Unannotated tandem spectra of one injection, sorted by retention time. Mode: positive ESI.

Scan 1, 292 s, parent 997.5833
(464.2815 100)
(482.2923 36)
(465.2851 26)
(500.3031 10)
(483.2961 9)
(466.2833 5)
(501.3059 2)

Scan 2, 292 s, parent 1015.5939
(464.2826 100)
(482.2921 38)
(480.2789 34)
(462.2692 32)
(498.2885 29)
(465.2870 27)
(516.3007 17)
(499.2913 11)
(483.2970 10)
(463.2697 10)
(500.3009 10)
(522.2821 9)
(466.2845 8)
(481.2807 8)
(517.3104 5)
(337.2522 3)
(1015.5876 2)
(501.3063 2)

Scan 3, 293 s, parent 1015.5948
(464.2811 100)
(482.2906 40)
(462.2651 35)
(465.2836 31)
(498.2878 31)
(480.2762 29)
(516.2977 14)
(481.2792 12)
(483.2924 11)
(500.2965 11)
(463.2685 10)
(466.2782 10)
(499.2866 8)
(522.2850 8)
(517.3012 4)
(1015.6047 4)
(501.3031 4)
(484.2900 3)

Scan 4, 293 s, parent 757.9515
(464.2809 100)
(465.2870 30)
(482.2936 27)
(462.2668 20)
(480.2794 16)
(498.2899 16)
(466.2805 9)
(522.2825 8)
(500.3048 8)
(463.2656 6)
(483.3001 6)
(516.3015 5)
(499.2900 5)
(481.2701 4)
(501.3087 3)
(517.3013 3)
(337.2608 2)
(504.2812 2)

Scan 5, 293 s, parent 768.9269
(464.2825 100)
(465.2848 23)
(482.2944 21)
(466.2838 12)
(483.2988 8)
(462.2638 7)
(522.2842 5)
(480.2681 3)
(464.1984 3)
(126.0192 3)
(484.2957 3)
(290.1389 3)
(500.3048 3)
(498.2917 2)
(495.2961 2)
(502.2460 2)
(499.2738 2)
(224.1159 2)

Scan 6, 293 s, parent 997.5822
(482.2919 100)
(464.2817 93)
(500.3035 59)
(483.2960 24)
(465.2848 24)
(501.3071 15)
(981.5903 10)
(484.2964 6)
(466.2830 5)
(982.5945 5)
(502.3044 3)
(997.5834 3)

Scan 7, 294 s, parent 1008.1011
(482.2940 100)
(464.2811 98)
(500.3029 66)
(999.6036 50)
(516.2979 41)
(465.2881 34)
(498.2908 34)
(1000.5925 32)
(483.2964 25)
(480.2768 24)
(501.3060 23)
(484.2961 23)
(522.2885 21)
(466.2825 20)
(1001.6015 14)
(517.3066 11)
(523.2933 11)
(499.2939 11)

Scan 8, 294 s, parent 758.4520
(464.2822 100)
(465.2858 35)
(482.2959 28)
(462.2677 25)
(480.2746 18)
(498.2886 13)
(483.2945 12)
(522.2880 11)
(466.2856 8)
(500.2963 6)
(484.3019 6)
(463.2668 5)
(481.2792 5)
(516.3009 5)
(499.2870 5)
(467.2812 4)
(517.3080 4)
(523.2892 4)

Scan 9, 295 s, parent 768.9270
(464.2841 100)
(482.2921 32)
(465.2860 30)
(522.2860 11)
(462.2639 8)
(466.2778 8)
(500.3086 6)
(480.2748 6)
(538.2783 5)
(465.2352 5)
(483.2994 4)
(498.2816 4)
(502.2375 4)
(464.1972 4)
(339.2616 3)
(477.2858 3)
(484.2765 3)
(466.2427 3)

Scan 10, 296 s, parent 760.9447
(464.2817 100)
(482.2899 36)
(465.2826 28)
(480.2791 17)
(462.2673 14)
(522.2878 14)
(498.2859 13)
(500.3021 11)
(466.2844 11)
(483.2915 9)
(481.2812 7)
(523.2878 5)
(463.2716 5)
(504.2740 5)
(516.2993 3)
(486.2627 3)
(264.1597 3)
(484.3021 3)

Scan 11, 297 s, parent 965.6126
(466.3143 100)
(430.2939 83)
(412.2842 70)
(448.3058 50)
(464.2818 46)
(467.3210 24)
(431.2970 22)
(413.2902 16)
(449.3106 15)
(482.2902 14)
(465.2878 10)
(337.2516 8)
(468.3239 6)
(432.3006 6)
(430.2205 3)
(500.2995 3)
(483.3088 3)
(450.3017 3)

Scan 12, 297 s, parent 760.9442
(464.2821 100)
(465.2825 34)
(482.2893 24)
(462.2679 22)
(522.2889 17)
(480.2766 14)
(466.2832 13)
(483.2972 11)
(498.2876 11)
(463.2697 7)
(500.3039 7)
(481.2830 6)
(464.2144 5)
(516.3001 5)
(501.3097 4)
(467.2909 3)
(523.2870 3)
(524.2734 3)

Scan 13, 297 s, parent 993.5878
(464.2824 100)
(482.2953 36)
(465.2844 19)
(476.2805 12)
(498.2865 11)
(462.2631 10)
(480.2777 8)
(494.2898 8)
(466.3094 8)
(483.2995 6)
(500.3020 6)
(430.2983 5)
(412.2788 4)
(477.2826 3)
(484.2851 3)
(467.3223 3)
(522.2826 3)
(463.2750 2)

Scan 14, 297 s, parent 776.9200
(464.2819 100)
(482.2938 25)
(465.2924 17)
(299.1446 11)
(483.2997 9)
(466.2873 9)
(476.2785 8)
(462.2737 7)
(500.3119 6)
(466.2486 6)
(518.2956 6)
(430.2991 6)
(464.1935 6)
(522.3182 5)
(480.2769 5)
(149.1359 5)
(523.3014 5)
(349.2571 5)

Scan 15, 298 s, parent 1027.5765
(482.2924 100)
(464.2816 72)
(500.3087 46)
(465.2857 23)
(498.2803 17)
(1000.6089 15)
(483.2949 15)
(999.5963 15)
(499.2915 14)
(501.3019 14)
(556.3273 14)
(517.3242 13)
(558.3406 13)
(466.2859 13)
(516.3126 11)
(554.3043 11)
(430.2849 11)
(522.2932 8)

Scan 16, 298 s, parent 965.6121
(430.2951 100)
(412.2834 91)
(466.3134 66)
(464.2801 59)
(448.3032 47)
(431.2967 35)
(413.2871 26)
(467.3164 23)
(465.2849 17)
(482.2919 16)
(449.3079 14)
(337.2510 14)
(464.2355 8)
(475.1731 5)
(432.3028 4)
(483.2949 4)
(414.2908 4)
(500.2988 4)

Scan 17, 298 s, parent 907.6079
(372.2892 100)
(408.3117 88)
(354.2798 79)
(464.2834 41)
(390.2994 37)
(409.3153 29)
(373.2939 22)
(355.2852 20)
(337.2531 13)
(482.2936 13)
(465.2882 10)
(391.3056 9)
(907.6051 8)
(483.2921 5)
(500.3063 3)
(338.2482 3)
(374.3061 3)
(466.2926 3)

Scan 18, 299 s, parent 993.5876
(464.2813 100)
(482.2924 31)
(465.2851 21)
(476.2846 12)
(462.2644 12)
(498.2896 12)
(494.2901 9)
(500.3077 9)
(480.2766 8)
(483.2931 6)
(477.2848 5)
(466.2847 5)
(465.2348 2)
(466.3212 2)
(463.2688 2)

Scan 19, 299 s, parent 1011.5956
(482.2943 100)
(464.2816 77)
(516.3049 48)
(500.3015 46)
(498.2895 43)
(999.5971 29)
(1000.6033 25)
(465.2876 19)
(522.2892 19)
(480.2791 18)
(483.3043 18)
(462.2704 18)
(501.3069 17)
(517.3008 15)
(1001.5986 10)
(484.2930 9)
(523.2880 7)
(518.2961 7)

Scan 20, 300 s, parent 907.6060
(408.3096 100)
(464.2820 73)
(354.2772 65)
(372.2888 54)
(390.2991 32)
(465.2859 30)
(355.2845 19)
(482.2863 14)
(409.3085 12)
(337.2476 11)
(391.3008 11)
(373.2933 10)
(338.2557 7)
(466.2864 6)
(483.2996 6)
(408.2410 5)
(500.3099 5)
(391.2335 5)

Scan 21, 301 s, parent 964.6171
(464.2822 100)
(482.2948 31)
(465.2892 29)
(475.1716 14)
(483.3007 11)
(466.1998 10)
(466.2794 8)
(500.3007 6)
(413.3045 6)
(299.1411 5)
(431.3140 5)
(476.1768 4)
(430.3075 4)
(395.2914 3)
(339.2650 3)
(467.2102 3)
(412.2885 3)
(480.2950 3)

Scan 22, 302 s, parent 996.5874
(482.2928 100)
(464.2811 97)
(500.3015 54)
(465.2831 22)
(483.2953 21)
(501.3058 12)
(498.2870 6)
(494.2938 6)
(981.5927 4)
(466.2855 4)
(484.2946 4)
(476.2781 3)
(480.2799 3)
(495.3005 3)
(499.2932 3)
(502.3040 2)
(462.2680 2)

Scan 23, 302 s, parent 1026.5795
(464.2838 100)
(482.2919 94)
(500.3060 77)
(516.2979 35)
(501.3099 33)
(483.2995 31)
(465.2933 26)
(999.5856 20)
(498.2928 16)
(466.2835 15)
(500.2576 14)
(522.2886 13)
(480.2728 13)
(1000.6039 12)
(554.3165 12)
(528.2361 12)
(522.2634 12)
(529.2390 11)

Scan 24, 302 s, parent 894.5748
(464.2822 100)
(465.2863 29)
(482.2927 22)
(483.2954 10)
(466.2901 9)
(500.3037 6)
(359.2562 4)
(341.2477 3)
(484.2967 3)
(500.3566 2)
(462.2686 2)
(501.3051 2)

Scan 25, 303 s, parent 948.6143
(464.2826 100)
(482.2910 36)
(465.2838 27)
(395.2898 23)
(500.2977 12)
(413.3037 11)
(431.3151 11)
(483.2978 8)
(466.2868 7)
(341.2457 7)
(462.2668 7)
(501.2997 7)
(449.3297 6)
(271.2051 5)
(520.3001 5)
(475.1818 5)
(414.3087 4)
(270.2028 4)

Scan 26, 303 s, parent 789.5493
(341.2465 100)
(359.2556 56)
(342.2507 28)
(360.2583 17)
(464.2776 15)
(323.2336 7)
(522.2858 7)
(343.2567 6)
(465.2832 6)
(540.2106 5)
(518.2165 5)
(538.2849 5)
(287.1372 5)
(177.1258 5)
(281.2277 5)
(141.0134 4)
(213.1632 4)
(508.2151 4)

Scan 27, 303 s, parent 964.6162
(464.2836 100)
(482.2949 29)
(465.2853 29)
(413.3032 8)
(475.1700 8)
(498.2881 8)
(483.2997 7)
(480.2831 7)
(500.2949 7)
(299.1414 6)
(462.2706 6)
(481.2825 6)
(466.2975 5)
(427.2726 5)
(463.2904 5)
(359.2597 5)
(466.2576 4)
(449.3220 4)

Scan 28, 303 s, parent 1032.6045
(464.2814 100)
(482.2912 37)
(498.2912 28)
(480.2810 27)
(465.2843 26)
(483.2945 23)
(462.2634 19)
(516.3008 14)
(466.2860 11)
(500.2999 11)
(517.3089 8)
(481.2791 7)
(522.2838 7)
(463.2618 7)
(497.2969 7)
(499.2925 7)
(554.3237 7)
(556.3341 6)

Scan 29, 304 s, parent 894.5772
(464.2800 100)
(465.2812 29)
(482.2885 25)
(466.2812 14)
(200.1363 13)
(475.1572 11)
(502.2648 11)
(201.1606 10)
(299.1299 9)
(483.2976 8)
(430.2988 8)
(234.0829 7)
(163.1493 7)
(126.0250 7)
(358.1897 6)
(146.0236 6)
(175.1578 6)
(300.1367 6)

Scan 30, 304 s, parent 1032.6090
(464.2811 100)
(482.2908 55)
(480.2771 40)
(498.2863 34)
(465.2861 26)
(462.2639 23)
(500.3022 22)
(463.2760 14)
(483.2963 14)
(516.2962 13)
(499.2857 13)
(481.2762 10)
(497.2896 9)
(466.2899 9)
(417.3381 8)
(520.3074 7)
(533.3140 7)
(529.2341 6)

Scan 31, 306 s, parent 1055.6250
(556.3264 100)
(538.3221 81)
(520.3080 63)
(502.3014 62)
(557.3285 34)
(503.3021 27)
(539.3212 25)
(522.3244 24)
(558.3372 20)
(521.3129 18)
(464.2876 16)
(462.2750 10)
(484.2807 10)
(518.2963 9)
(554.3160 8)
(480.2853 7)
(465.2936 7)
(594.2778 7)

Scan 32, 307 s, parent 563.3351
(438.3246 100)
(563.3372 65)
(126.0209 38)
(277.2191 32)
(439.3225 18)
(145.0983 12)
(144.1032 12)
(384.2140 11)
(147.1133 10)
(437.3490 10)
(259.2097 9)
(135.1187 9)
(161.1335 9)
(185.1293 8)
(225.1558 7)
(111.0845 7)
(440.3321 7)
(85.0280 7)

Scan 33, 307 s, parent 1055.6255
(556.3329 100)
(538.3224 65)
(502.2986 62)
(520.3122 55)
(522.3246 52)
(557.3328 47)
(539.3240 36)
(521.3140 28)
(503.3092 27)
(464.2817 24)
(558.3359 24)
(538.2741 22)
(523.3269 20)
(504.3140 20)
(540.3347 19)
(505.3098 19)
(482.2930 13)
(500.2846 12)

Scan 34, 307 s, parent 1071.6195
(556.3320 100)
(538.3187 55)
(502.2948 38)
(520.3121 37)
(557.3301 33)
(503.2993 21)
(522.3190 20)
(558.3381 20)
(498.2876 20)
(540.3344 17)
(504.3098 17)
(521.3049 15)
(539.3229 13)
(516.3005 13)
(505.3107 9)
(480.2807 9)
(541.3295 7)
(523.3290 7)

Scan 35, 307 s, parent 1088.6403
(556.3317 100)
(538.3234 61)
(502.3036 42)
(557.3345 32)
(528.2434 30)
(520.3100 29)
(539.3272 28)
(503.3009 21)
(540.3347 21)
(529.2536 20)
(464.2819 19)
(505.3197 19)
(522.3236 18)
(558.3508 16)
(504.3164 15)
(578.3109 13)
(528.2117 12)
(595.2921 12)

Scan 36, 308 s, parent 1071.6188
(556.3314 100)
(538.3174 67)
(502.3549 60)
(502.2999 56)
(520.3054 56)
(522.3236 46)
(498.2868 27)
(540.3282 27)
(558.3489 26)
(538.3730 26)
(504.3118 23)
(539.3236 19)
(503.3064 18)
(539.3798 17)
(521.3080 17)
(480.2841 16)
(557.3317 15)
(516.2971 14)

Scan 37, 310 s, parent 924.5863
(480.2805 100)
(462.2689 96)
(498.2927 38)
(481.2845 28)
(463.2706 23)
(516.2968 16)
(922.0193 15)
(337.2535 12)
(499.2912 12)
(464.2765 9)
(482.2914 9)
(126.0200 9)
(355.2645 9)
(373.2807 8)
(517.3120 6)
(496.2818 4)
(383.3273 4)
(923.0240 4)

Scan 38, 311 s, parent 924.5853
(462.2676 100)
(480.2772 98)
(463.2706 37)
(481.2831 36)
(498.2920 36)
(922.0101 17)
(499.2950 14)
(464.2779 12)
(337.2545 11)
(355.2625 11)
(516.2951 10)
(482.2822 9)
(373.2738 7)
(391.2763 6)
(465.2891 6)
(500.3026 6)
(922.9852 5)
(517.3017 5)

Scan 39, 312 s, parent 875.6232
(413.3077 100)
(414.3104 53)
(431.3110 48)
(432.3148 20)
(255.2089 19)
(355.2604 13)
(225.1416 11)
(201.1676 11)
(504.3103 10)
(429.2847 9)
(363.1986 8)
(113.0938 8)
(449.3461 8)
(101.0574 7)
(396.2921 7)
(373.2681 7)
(179.1393 7)
(412.2802 7)

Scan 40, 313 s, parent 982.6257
(480.2777 100)
(462.2664 59)
(498.2893 42)
(481.2791 27)
(464.2812 25)
(516.2913 25)
(463.2690 23)
(496.2682 15)
(337.2523 14)
(431.3112 14)
(482.2660 12)
(499.2928 12)
(126.0230 12)
(482.2980 11)
(500.2959 10)
(517.2933 9)
(504.3170 8)
(413.2973 8)

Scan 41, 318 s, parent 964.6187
(480.2780 100)
(462.2691 96)
(498.2886 57)
(463.2739 32)
(516.3025 29)
(481.2817 28)
(499.2948 21)
(413.3028 19)
(464.2798 12)
(395.2956 12)
(337.2526 10)
(482.2990 10)
(964.6231 10)
(414.3056 8)
(482.2647 7)
(517.3092 7)
(355.2595 6)
(502.3023 5)

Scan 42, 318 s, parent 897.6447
(413.3054 100)
(395.2944 57)
(414.3135 34)
(396.3021 13)
(238.0778 12)
(271.2042 11)
(471.3090 9)
(462.2649 8)
(722.3806 8)
(197.1513 8)
(211.1446 8)
(441.2842 8)
(591.3513 8)
(205.2003 7)
(313.2174 7)
(449.3213 7)
(515.2889 7)
(285.1711 7)

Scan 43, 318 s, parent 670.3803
(494.3482 100)
(495.3517 31)
(333.2438 29)
(670.3880 28)
(435.2663 9)
(496.3529 6)
(123.0428 5)
(305.2437 4)
(334.2424 3)
(436.2831 3)
(622.0263 3)
(165.0896 3)
(173.0870 2)
(85.0273 2)
(144.1018 2)
(439.3298 2)

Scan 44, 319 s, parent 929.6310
(429.2993 100)
(411.2890 33)
(430.3031 31)
(447.3090 10)
(412.2934 8)
(431.3107 8)
(299.2362 8)
(413.3044 8)
(367.2965 5)
(383.2919 4)
(393.2774 4)
(271.2029 4)
(395.2935 3)
(399.2851 3)
(409.2730 3)
(429.2300 3)
(448.3210 3)
(401.3057 3)

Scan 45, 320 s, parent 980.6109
(480.2760 100)
(462.2646 57)
(498.2863 49)
(463.2741 29)
(481.2825 28)
(516.3033 26)
(429.2988 18)
(499.2918 17)
(464.2742 14)
(337.2437 10)
(411.2883 9)
(517.2984 8)
(482.2841 8)
(430.2966 7)
(478.2955 7)
(383.3297 6)
(496.2633 6)
(465.2755 5)

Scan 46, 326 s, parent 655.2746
(655.2806 100)
(151.0768 9)
(231.1576 7)
(179.0466 6)
(199.1433 6)
(322.1121 6)
(102.0562 6)
(534.2166 6)
(568.1880 6)
(609.1503 6)
(138.0964 6)
(143.1090 6)
(211.1476 6)
(231.1301 6)
(444.3521 6)
(219.1388 5)
(93.0720 5)
(192.1770 5)

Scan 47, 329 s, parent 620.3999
(540.0049 100)
(477.9885 41)
(558.0184 34)
(393.9695 26)
(475.9941 22)
(455.9859 20)
(413.9785 18)
(415.9743 14)
(541.0099 12)
(444.3701 12)
(351.9621 11)
(331.9517 9)
(620.4008 8)
(457.9882 6)
(353.9609 5)
(395.9691 5)
(125.9921 4)
(269.9442 4)

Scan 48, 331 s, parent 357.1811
(170.0942 100)
(168.0825 37)
(198.0946 29)
(171.1019 23)
(91.0499 14)
(105.0713 14)
(167.0722 12)
(143.0835 12)
(283.1781 11)
(131.0511 9)
(199.0957 8)
(161.0617 8)
(169.1090 8)
(184.0844 7)
(153.0711 7)
(120.0115 7)
(93.0739 6)
(107.0863 6)

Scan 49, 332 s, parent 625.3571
(622.0314 100)
(623.0324 35)
(540.0070 17)
(395.2968 8)
(477.9917 6)
(393.9721 5)
(541.0099 4)
(475.9936 4)
(558.0189 4)
(396.2996 4)
(413.3014 3)
(455.9910 3)
(125.9936 3)
(415.3215 3)
(331.9536 2)
(415.9695 2)
(413.9716 2)
(397.3047 2)

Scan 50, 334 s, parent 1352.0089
(415.3211 100)
(433.3307 53)
(397.3100 38)
(901.6780 30)
(416.3249 28)
(902.6851 18)
(883.6728 17)
(434.3362 16)
(865.6562 12)
(398.3144 12)
(451.3425 10)
(884.6688 10)
(866.6586 7)
(903.6848 4)
(417.3279 4)
(847.6447 4)
(452.3455 3)
(885.6695 3)

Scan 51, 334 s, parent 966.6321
(480.2781 100)
(462.2682 89)
(498.2884 43)
(481.2812 29)
(516.2989 26)
(415.3183 26)
(397.3115 24)
(463.2669 18)
(499.2938 16)
(482.2886 13)
(398.3133 11)
(517.3051 9)
(464.2655 7)
(126.0218 6)
(416.3282 6)
(337.2468 6)
(433.3325 5)
(496.2701 5)

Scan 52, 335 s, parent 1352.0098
(415.3176 100)
(433.3314 50)
(397.3077 40)
(416.3234 31)
(434.3312 16)
(398.3114 16)
(883.6605 14)
(451.3401 11)
(884.6619 11)
(901.6836 10)
(417.3224 9)
(902.6696 7)
(865.6505 6)
(866.6533 4)
(452.3387 4)
(903.6829 4)
(433.2700 4)
(397.2614 4)

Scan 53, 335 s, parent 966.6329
(480.2788 100)
(462.2661 97)
(498.2892 77)
(481.2805 33)
(415.3160 25)
(499.2863 22)
(397.3073 19)
(516.2989 17)
(464.2824 16)
(463.2620 13)
(497.2806 13)
(554.2432 9)
(517.3009 9)
(500.3069 8)
(381.3188 8)
(356.2562 8)
(299.1398 8)
(321.2492 7)

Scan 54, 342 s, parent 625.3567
(622.0269 100)
(623.0319 36)
(540.0042 13)
(477.9863 6)
(558.0123 6)
(541.0141 5)
(299.1339 5)
(393.9657 4)
(475.9911 3)
(415.9752 3)
(331.9556 2)
(455.9845 2)
(351.9577 2)
(413.9731 2)
(478.9883 2)

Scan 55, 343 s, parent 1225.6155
(475.1747 100)
(476.1786 41)
(299.1420 33)
(761.3019 32)
(184.0711 10)
(762.3306 10)
(762.2714 9)
(562.3140 8)
(775.3026 6)
(432.7737 6)
(763.3373 6)
(587.2770 6)
(600.3029 6)
(412.3007 5)
(506.3215 5)
(758.5884 5)
(506.2695 5)
(613.2773 5)

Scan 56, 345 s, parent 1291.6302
(775.3181 100)
(313.1519 68)
(776.3230 34)
(475.1700 28)
(599.2864 16)
(777.3278 15)
(600.2888 11)
(476.1703 11)
(1277.3171 8)
(504.3260 8)
(314.1549 6)
(201.1638 5)
(524.3317 5)
(555.3624 5)
(313.1079 5)
(605.3812 5)
(776.2354 5)

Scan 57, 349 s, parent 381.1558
(299.1340 100)
(300.1447 44)
(287.1332 37)
(227.1133 36)
(286.1266 34)
(271.1105 15)
(213.1010 12)
(225.0972 12)
(270.1103 11)
(267.1225 10)
(226.1056 10)
(211.0808 8)
(210.0934 8)
(271.1386 8)
(293.1322 8)
(209.0809 8)
(258.1443 8)
(224.1000 8)

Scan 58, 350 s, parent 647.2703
(299.1378 100)
(647.2714 21)
(300.1413 20)
(443.1797 17)
(301.1276 12)
(441.1682 11)
(327.1327 11)
(205.0966 8)
(255.1150 7)
(444.1844 7)
(271.1069 6)
(191.1096 5)
(115.0398 5)
(190.0887 5)
(383.1552 5)
(136.0745 4)
(441.1252 4)
(309.1182 4)

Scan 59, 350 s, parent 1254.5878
(475.1726 100)
(761.3057 34)
(476.1727 26)
(299.1414 24)
(762.3040 18)
(585.2587 6)
(586.2705 6)
(477.1786 6)
(300.1389 5)
(587.2702 5)
(284.1251 4)
(476.4673 4)
(475.0356 3)
(670.2598 3)
(763.3197 3)
(761.2261 3)
(457.1517 3)
(647.2708 3)

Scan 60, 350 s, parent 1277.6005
(475.1693 100)
(761.3128 50)
(299.1415 34)
(476.1761 26)
(762.3047 23)
(763.3222 20)
(313.1493 9)
(302.2202 8)
(585.2663 8)
(314.1555 8)
(475.0807 7)
(647.2810 7)
(529.2796 7)
(1273.1012 7)
(477.1582 7)
(300.1461 7)
(384.2142 7)
(673.2488 6)

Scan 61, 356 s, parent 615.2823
(313.1564 100)
(314.1635 14)
(285.1223 10)
(147.1181 7)
(425.3477 6)
(185.1316 5)
(313.1010 5)
(182.0843 4)
(251.1694 4)
(151.0265 4)
(299.1451 4)
(113.0194 3)
(133.1068 3)
(145.0971 3)
(243.2071 3)
(287.1643 3)
(554.2644 3)
(121.1015 3)

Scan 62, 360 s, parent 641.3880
(151.0725 100)
(175.0732 24)
(191.1033 17)
(467.3096 14)
(291.0796 9)
(217.0827 9)
(152.0751 7)
(389.2994 6)
(468.3206 6)
(205.1217 6)
(152.0508 5)
(247.0885 5)
(390.3140 4)
(429.3376 4)
(123.0618 4)
(411.3141 3)
(447.3376 3)
(513.3474 3)

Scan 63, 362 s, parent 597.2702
(297.1241 100)
(311.1405 92)
(597.2744 70)
(151.0745 34)
(298.1294 25)
(423.2554 19)
(312.1436 12)
(299.1419 11)
(227.1178 10)
(313.1632 9)
(285.1225 7)
(271.1124 7)
(300.1425 6)
(199.0242 6)
(141.0191 6)
(524.2642 6)
(465.2295 5)
(191.1094 4)

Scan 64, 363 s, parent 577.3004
(151.0756 100)
(191.1060 65)
(217.0861 58)
(175.0746 47)
(247.0961 30)
(291.0861 26)
(205.1229 24)
(263.1992 16)
(176.0762 12)
(152.0804 10)
(149.1334 10)
(248.1026 9)
(177.0887 9)
(218.0858 8)
(255.2156 8)
(203.1048 8)
(466.2661 7)
(255.1048 7)

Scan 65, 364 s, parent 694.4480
(227.1122 100)
(110.0708 55)
(694.4537 33)
(209.1015 15)
(326.1807 11)
(184.0711 10)
(111.0719 10)
(369.2760 8)
(422.3427 7)
(156.0781 7)
(229.1158 7)
(351.2738 6)
(623.3985 5)
(184.7771 5)
(228.0798 5)
(303.3061 5)
(605.3953 5)
(217.1555 5)

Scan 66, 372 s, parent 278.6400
(184.0725 100)
(104.1053 51)
(136.9286 23)
(216.9786 20)
(228.9773 19)
(198.9684 16)
(112.9901 16)
(130.9990 15)
(124.9992 12)
(180.9559 12)
(192.9547 10)
(86.0972 10)
(190.9573 9)
(162.9463 9)
(166.0625 8)
(118.9214 7)
(240.0984 7)
(154.9387 7)

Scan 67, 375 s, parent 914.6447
(494.3227 100)
(495.3271 22)
(184.0716 10)
(104.1072 7)
(496.3301 5)
(476.3110 2)

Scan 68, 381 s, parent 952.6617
(520.3390 100)
(184.0727 80)
(521.3419 28)
(185.0755 4)
(522.3420 3)

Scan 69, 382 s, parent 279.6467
(184.0724 100)
(124.9989 64)
(240.0997 29)
(216.9760 26)
(104.1047 23)
(181.0242 21)
(190.9605 19)
(112.9867 14)
(86.0976 13)
(228.9774 11)
(162.9434 11)
(98.9817 9)
(136.9318 9)
(185.0771 8)
(198.9694 8)
(166.0576 6)
(180.9608 6)
(165.0009 6)

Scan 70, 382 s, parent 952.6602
(520.3393 100)
(184.0729 92)
(521.3445 26)
(478.2921 10)
(185.0763 8)
(337.2730 5)
(522.3491 4)
(502.3251 2)

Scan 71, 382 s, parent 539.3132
(184.0725 100)
(483.2463 65)
(146.9814 52)
(337.2719 38)
(240.0944 19)
(104.1078 19)
(484.2466 9)
(86.0976 8)
(359.2586 7)
(483.1760 7)
(473.1911 6)
(503.1836 5)
(520.3439 5)
(185.0762 5)
(338.2707 4)
(495.1676 4)
(502.2705 3)
(133.1000 3)

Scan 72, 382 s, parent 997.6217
(520.3380 100)
(184.0726 88)
(521.3406 26)
(568.3359 14)
(185.0767 5)
(522.3432 4)
(478.2903 4)
(544.3392 4)
(569.3452 3)
(502.3247 2)

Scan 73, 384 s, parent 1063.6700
(184.0729 100)
(544.3384 52)
(520.3367 38)
(526.2997 20)
(568.3344 18)
(566.3170 11)
(545.3453 10)
(569.3400 7)
(1063.6748 7)
(361.2714 7)
(502.2991 6)
(185.0779 6)
(417.3214 6)
(186.0755 5)
(570.3516 5)
(503.2914 5)
(521.3466 5)
(507.2622 4)

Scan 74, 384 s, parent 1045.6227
(184.0723 100)
(544.3414 84)
(520.3406 34)
(545.3430 27)
(568.3386 24)
(526.2870 17)
(521.3442 15)
(527.2939 13)
(185.0774 8)
(546.3467 8)
(569.3497 7)
(502.2943 6)
(503.2956 5)
(385.2843 4)
(548.2733 3)
(478.2844 3)
(480.2810 3)
(413.3075 3)

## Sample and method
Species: Mus musculus
Mass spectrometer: maXis
Material: gall bladder
Extract: methanol-water (7:3)
Background: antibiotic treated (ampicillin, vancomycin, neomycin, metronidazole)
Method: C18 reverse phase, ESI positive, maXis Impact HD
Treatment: vehicle gavage
Health: healthy
Project: Antibiotic Mice All Tissue
Accession: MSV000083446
